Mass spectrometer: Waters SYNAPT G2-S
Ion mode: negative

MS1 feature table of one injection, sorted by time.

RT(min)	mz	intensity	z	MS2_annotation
4.55	563.209	7.4e3	-
4.55	145.062	6.3e3	-
4.55	361.150	3.9e3	-
4.55	411.201	1.6e3	-
4.55	389.144	1.4e3	-
4.63	345.155	2.1e6	1	C16H25O8-
4.63	405.176	1.0e5	-
4.63	413.142	7.7e4	1	C17H26NaO10-
4.63	427.158	9.0e3	-
4.63	445.079	7.6e3	-
4.63	481.129	6.1e3	-
4.63	444.071	4.7e3	-
4.63	397.113	3.0e3	-
4.63	490.076	2.6e3	-
4.63	285.133	1.7e3	-
4.63	494.052	1.6e3	-
4.63	485.073	1.5e3	-
4.69	201.023	5.1e3	-	C8H9O4S-
4.69	327.108	5.0e3	-
4.69	425.143	3.0e3	-
4.69	385.185	2.4e3	-
4.69	445.207	1.8e3	-
4.69	493.206	1.5e3	-
4.69	395.096	1.3e3	-
4.77	385.144	2.6e4	1
4.77	509.238	9.8e3	-
4.77	217.018	3.2e3	-
4.77	269.140	2.5e3	-
4.77	481.243	2.1e3	-
4.77	333.207	2.1e3	-
4.77	273.170	1.8e3	-
4.82	319.191	2.0e4	1
4.82	363.166	2.2e3	-
4.82	259.181	1.8e3	-
4.82	475.113	1.3e3	-
4.88	345.156	7.8e5	1
4.88	413.143	7.9e4	1	C17H26NaO10-
4.88	481.130	9.9e3	-
4.88	549.118	5.2e3	-
4.88	399.184	3.5e3	1
4.88	433.112	3.0e3	-
4.88	383.171	2.5e3	-
4.88	617.105	2.2e3	-
4.88	485.073	1.3e3	-
4.96	389.091	2.6e4	-
4.96	411.072	5.1e3	-
4.96	453.138	5.0e3	1
4.96	229.144	2.0e3	-
5.10	338.070	9.5e3	-
5.10	399.130	3.0e3	-
5.10	248.960	1.7e3	-
5.10	381.137	1.7e3	-
5.10	513.233	1.3e3	-
5.10	185.118	1.3e3	-
5.10	101.941	1.2e3	-
5.15	345.155	5.4e4	1
5.15	243.123	8.4e3	-	C12H19O5-
5.15	413.142	7.7e3	-
5.15	425.181	5.5e3	1
5.15	265.105	4.8e3	-	C12H18NaO5-
5.15	433.208	2.3e3	1
5.15	229.017	1.3e3	-
5.15	493.169	1.2e3	-
5.23	477.102	1.2e4	1
5.23	455.154	5.0e3	1
5.23	499.084	4.1e3	1
5.23	263.129	2.8e3	-
5.23	130.966	1.7e3	-
5.23	377.084	1.3e3	-
5.29	174.956	4.6e3	-
5.29	272.095	2.3e3	-
5.29	155.108	1.4e3	-
5.35	413.163	1.5e4	-
5.35	321.181	2.2e3	1
5.35	471.224	1.6e3	-
5.43	437.107	7.0e3	-
5.43	112.986	3.1e3	-
5.48	239.903	2.5e3	1
5.48	383.170	2.3e3	-
5.48	235.926	1.8e3	-
5.56	274.112	3.4e3	-
5.56	221.080	3.2e3	1
5.56	145.931	3.0e3	-
5.56	409.186	2.4e3	-
5.56	185.119	1.3e3	-
5.62	439.160	1.9e4	-	C21H27O10-
5.62	543.280	7.2e3	-
5.62	461.142	6.9e3	1
5.62	451.124	3.9e3	-
5.62	377.181	2.3e3	-
5.62	473.104	1.6e3	-
5.70	473.144	8.0e4	1
5.70	495.126	1.8e4	-
5.70	203.129	3.9e3	-
5.70	243.124	2.5e3	-
5.70	449.202	1.7e3	-
5.76	413.163	1.4e4	-
5.76	511.254	1.5e3	-
5.76	387.191	1.2e3	-
5.82	347.170	4.7e4	-
5.82	385.186	1.3e4	-
5.82	471.198	9.3e3	1
5.82	415.158	7.8e3	-
5.82	383.170	4.6e3	1
5.82	483.147	1.3e3	-
5.90	155.107	2.0e3	-
5.90	245.139	1.5e3	-
5.95	429.211	1.5e4	1
5.95	199.097	1.1e4	-	C10H15O4-
5.95	363.166	5.7e3	-
5.95	403.160	2.5e3	-
5.95	497.200	2.4e3	-
5.95	409.146	1.6e3	-
6.03	541.264	3.5e5	1
6.03	495.222	2.4e5	-
6.03	609.250	2.8e4	-
6.03	427.159	1.2e4	-
6.03	448.161	7.2e3	1
6.03	445.206	6.3e3	1
6.03	183.102	3.9e3	-
6.03	449.142	2.7e3	-
6.03	407.191	2.3e3	-
6.03	473.237	2.2e3	-
6.03	401.145	1.5e3	-
6.09	503.191	3.0e4	-
6.09	453.174	1.2e4	1
6.09	345.155	1.0e4	1
6.09	475.157	3.3e3	-
6.09	413.144	1.7e3	-
6.09	317.124	1.4e3	-
6.09	259.181	1.4e3	-
6.17	387.202	1.3e4	-
6.17	431.191	1.2e4	1
6.17	477.233	1.1e4	-
6.17	201.113	8.1e3	1
6.17	389.217	6.5e3	-
6.17	537.233	5.1e3	1
6.17	377.181	4.4e3	-
6.17	431.227	4.3e3	-
6.17	499.215	2.8e3	-
6.17	476.156	2.4e3	1
6.17	443.191	2.1e3	1
6.23	462.176	2.1e5	1
6.23	539.249	2.0e5	1
6.23	530.163	1.9e4	-
6.23	447.222	3.9e3	-
6.23	577.225	3.8e3	-
6.23	223.096	3.3e3	-
6.23	628.249	3.2e3	-
6.23	269.139	2.4e3	-
6.23	640.178	1.5e3	-
6.29	509.238	3.2e4	1
6.29	425.181	3.1e4	1
6.29	213.113	2.2e4	-
6.29	385.168	2.0e4	1
6.29	514.283	8.1e3	-
6.29	503.249	3.5e3	-
6.29	267.123	1.9e3	-
6.29	155.108	1.6e3	-
6.29	548.306	1.4e3	-
6.37	387.165	1.3e5	-
6.37	433.207	4.0e4	1
6.37	455.153	1.0e4	-
6.37	407.280	9.0e3	-
6.37	455.189	8.0e3	1
6.37	273.171	7.5e3	-
6.37	383.152	5.8e3	-
6.37	385.150	3.8e3	-
6.37	483.258	2.7e3	1
6.37	579.280	2.4e3	-
6.37	169.123	2.1e3	-
6.37	525.232	2.1e3	1
6.37	281.139	1.8e3	-
6.37	405.176	1.5e3	-
6.37	221.081	1.4e3	-
6.37	479.190	1.3e3	1
6.43	352.085	7.2e5	1	C16H18NO6S-
6.43	272.129	1.5e5	-	C16H18NO3-
6.43	481.243	1.1e5	1
6.43	341.124	2.6e4	1
6.43	511.253	1.5e4	1
6.43	411.201	1.0e4	1
6.43	409.111	8.9e3	-
6.43	165.092	8.7e3	-
6.43	549.230	8.1e3	1
6.43	193.035	3.7e3	-
6.43	469.171	2.8e3	-
6.43	257.140	2.5e3	-
6.43	271.155	2.5e3	-
6.43	346.169	2.3e3	-
6.43	159.045	2.1e3	-
6.43	377.218	1.9e3	-
6.43	293.138	1.5e3	-
6.43	524.251	1.5e3	-
6.43	233.080	1.4e3	-
6.51	343.139	2.0e5	1
6.51	175.025	3.1e4	1
6.51	411.127	3.0e4	1	C17H24NaO10-
6.51	113.024	2.4e4	1
6.51	525.269	1.8e4	1
